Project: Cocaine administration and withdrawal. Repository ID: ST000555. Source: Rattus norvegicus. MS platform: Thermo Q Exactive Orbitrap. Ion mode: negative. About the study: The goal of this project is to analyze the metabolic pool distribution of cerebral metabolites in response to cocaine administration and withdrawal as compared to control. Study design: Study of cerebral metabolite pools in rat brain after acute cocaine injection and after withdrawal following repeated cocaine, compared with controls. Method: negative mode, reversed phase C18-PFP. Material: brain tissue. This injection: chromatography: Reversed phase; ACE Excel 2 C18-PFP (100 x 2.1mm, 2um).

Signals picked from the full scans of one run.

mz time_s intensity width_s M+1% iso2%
284.3 256 5.7e3 2 - -
413.3 256 2.0e4 2 - -
804.2 256 1.8e4 4 16 -
603.1 256 1.7e4 2 - -
281.2 257 2.4e4 4 - -
431.3 257 1.4e4 2 37 18
253.2 257 9.0e3 2 - -
358.3 257 6.3e3 3 - -
549.4 259 3.9e4 2 37 13
274.3 259 8.0e3 2 - -
571.3 259 7.6e3 2 49 -
471.3 259 1.1e4 2 - -
347.3 259 9.7e3 2 34 -
224.8 259 6.6e3 3 - -
299.2 260 1.1e4 2 27 -
276.1 260 5.9e3 2 - -
487.3 260 2.1e4 2 31 -
404.4 260 8.6e3 2 - -
509.4 260 7.3e3 4 - -
314.1 261 1.5e4 4 - -
807.2 261 1.2e4 4 - -
423.3 261 2.0e4 2 30 -
410.3 261 1.5e4 4 43 -
414.4 261 1.2e4 3 - -
397.2 261 7.8e3 3 42 -
211.2 261 6.1e3 3 - -
336.1 261 6.0e3 2 - -
224.2 261 5.9e3 1 - -
467.3 261 5.9e3 3 - -
744.6 261 7.1e3 3 42 -
360.2 262 5.8e3 3 - -
477.3 262 5.6e3 2 - -
226.2 262 2.8e4 2 - -
227.2 262 1.0e4 6 - -
252.1 262 9.3e3 3 - -
342.1 262 6.6e3 3 - -
242.2 263 1.5e4 2 - -
351.2 263 1.3e4 2 33 -
442.3 263 6.0e3 3 - -
334.6 263 5.7e3 17 - -
229.0 264 1.5e4 5 14 -
307.2 264 3.6e4 2 20 -
391.0 264 1.8e4 2 16 -
413.2 264 1.3e4 2 - -
206.1 264 9.1e3 2 - -
331.2 265 2.2e4 2 29 -
297.3 265 1.4e4 2 27 -
346.1 265 9.8e3 3 - -
395.3 266 1.1e4 2 32 -
330.2 266 6.4e3 3 - -
955.3 266 1.3e4 2 - -
493.3 268 3.2e4 2 27 -
235.3 268 2.7e4 2 - -
304.2 268 1.1e4 2 - -
466.3 268 9.5e3 2 47 -
154.2 268 7.7e3 2 - -
515.3 268 7.4e3 2 - -
621.2 268 7.0e3 2 - -
808.8 268 6.6e3 3 - -
239.1 268 9.1e3 3 - -
970.7 268 8.7e3 4 47 -
338.3 269 1.1e4 2 - -
354.1 269 8.8e3 2 - -
793.6 269 8.6e3 3 - -
943.6 270 9.9e3 4 72 -
314.2 270 5.9e3 3 - -
954.8 270 8.2e3 4 - -
447.3 270 6.1e3 4 - -
235.3 271 3.9e4 2 6 -
515.3 271 3.4e4 2 27 -
599.0 271 1.6e4 2 40 -
449.3 271 8.6e3 3 28 -
987.5 271 5.9e3 3 49 -
528.3 271 1.2e4 3 44 -
989.7 271 1.1e4 3 25 -
621.2 271 9.1e3 2 42 -
974.8 271 8.1e3 2 - -
424.3 272 2.7e4 2 26 -
167.0 272 1.2e4 5 - -
392.3 272 1.1e4 2 - -
461.1 272 8.1e3 3 - -
390.3 272 7.1e3 3 - -
393.4 272 5.8e3 2 40 -
827.3 272 5.7e3 2 - -
355.2 272 2.3e4 2 - -
166.1 272 1.6e4 2 - -
356.5 272 1.3e4 6 - -
438.9 272 9.9e3 2 44 -
444.3 273 2.7e4 2 43 25
367.2 273 9.5e3 2 - -
268.1 273 6.9e3 2 - -
279.2 273 2.8e4 2 - -
281.3 273 2.0e4 2 - -
341.3 273 1.2e4 2 - -
436.2 273 8.1e3 2 - -
761.2 273 7.0e3 3 - -
340.3 273 6.9e3 2 - -
736.6 274 1.1e4 2 39 -
951.8 274 9.7e3 3 39 -
211.1 275 1.7e4 2 26 -
356.9 275 9.6e3 4 - -
247.1 275 7.8e3 4 - -
246.1 275 2.3e4 3 - -
215.2 275 1.5e4 2 - -
283.2 275 1.5e4 2 - -
403.3 276 2.0e4 2 28 -
307.2 276 1.5e4 2 23 -
509.1 276 8.6e3 3 30 -
337.3 276 7.7e3 2 - -
476.3 276 5.7e3 3 - -
225.2 277 7.1e3 22 - -
264.2 277 6.4e3 3 - -
262.2 277 1.0e4 3 - -
407.3 277 6.7e3 3 - -
187.2 278 6.3e3 3 - -
278.2 278 6.2e3 2 - -
328.5 278 5.9e3 2 - -
621.5 278 3.4e4 2 41 15
226.2 278 8.1e3 2 - -
310.3 278 7.9e3 1 - -
643.4 278 6.9e3 2 - -
452.3 278 5.8e3 5 - -
291.2 278 5.7e3 2 - -
609.4 279 1.8e4 2 - -
588.1 279 1.6e4 3 - -
399.0 279 1.6e4 2 - -
610.4 279 1.2e4 1 39 -
631.2 279 9.1e3 2 42 -
463.4 279 8.6e3 1 - -
777.2 279 7.7e3 4 - -
780.5 279 6.5e3 2 62 -
413.2 279 6.5e3 3 - -
653.2 279 6.1e3 2 - -
504.6 279 6.0e3 2 - -
421.1 279 5.7e3 3 - -
299.3 280 2.6e4 2 30 -
587.1 280 2.5e4 3 - -
588.4 280 1.0e4 5 28 -
649.3 280 1.0e4 3 61 -
338.2 280 9.2e3 2 - -
671.2 280 7.2e3 3 - -
628.1 280 6.7e3 3 53 -
474.3 280 6.6e3 6 - -
604.8 280 5.9e3 4 - -
416.9 280 2.7e4 3 32 -
667.3 280 1.5e4 3 37 -
523.0 280 1.0e4 3 - -
689.4 280 9.4e3 2 - -
627.2 280 7.0e3 2 - -
690.4 280 6.8e3 3 - -
439.3 281 1.8e4 2 - -
416.4 281 5.9e3 11 - -
795.4 281 5.6e3 3 - -
522.5 281 7.7e3 5 - -
375.1 281 6.7e3 3 - -
388.2 281 5.7e3 2 - -
593.2 282 7.5e3 3 38 -
424.3 282 6.9e3 2 - -
379.1 282 6.2e3 3 - -
279.2 282 1.1e4 2 - -
364.3 283 2.5e4 2 26 -
440.5 283 1.2e4 11 - -
269.1 283 7.7e3 2 - -
382.2 283 6.1e3 2 40 -
448.1 283 6.4e3 2 - -
250.8 284 1.2e4 14 - -
271.2 284 7.8e3 2 - -
339.3 284 7.1e3 2 - -
315.2 284 6.4e3 6 - -
377.2 284 1.2e4 2 - -
401.0 284 8.4e3 15 - -
206.9 284 6.0e3 8 - -
510.3 285 6.0e3 3 - -
301.1 286 1.0e4 3 28 -
370.6 286 8.1e3 7 - -
226.2 286 6.0e3 2 - -
440.2 286 5.8e3 4 - -
380.3 286 5.9e3 2 - -
356.5 287 2.2e4 6 - -
425.3 287 1.9e4 2 27 -
213.2 287 1.7e4 2 - -
340.3 287 9.6e3 5 - -
303.2 287 7.0e3 3 - -
193.1 287 6.8e3 2 - -
356.1 288 1.0e4 4 - -
272.9 288 8.2e3 11 - -
179.1 288 6.5e3 3 - -
227.2 289 1.5e4 3 - -
355.1 289 9.9e3 3 - -
348.0 289 9.6e3 2 - -
350.1 289 6.8e3 2 - -
502.3 289 5.8e3 2 - -
374.3 289 2.3e4 2 35 -
528.0 289 6.0e3 3 - -
506.0 289 1.7e4 2 36 -
471.4 289 7.2e3 3 - -
405.3 290 1.2e4 2 - -
406.3 290 1.2e4 2 - -
317.2 290 8.9e3 2 - -
209.1 290 8.8e3 2 - -
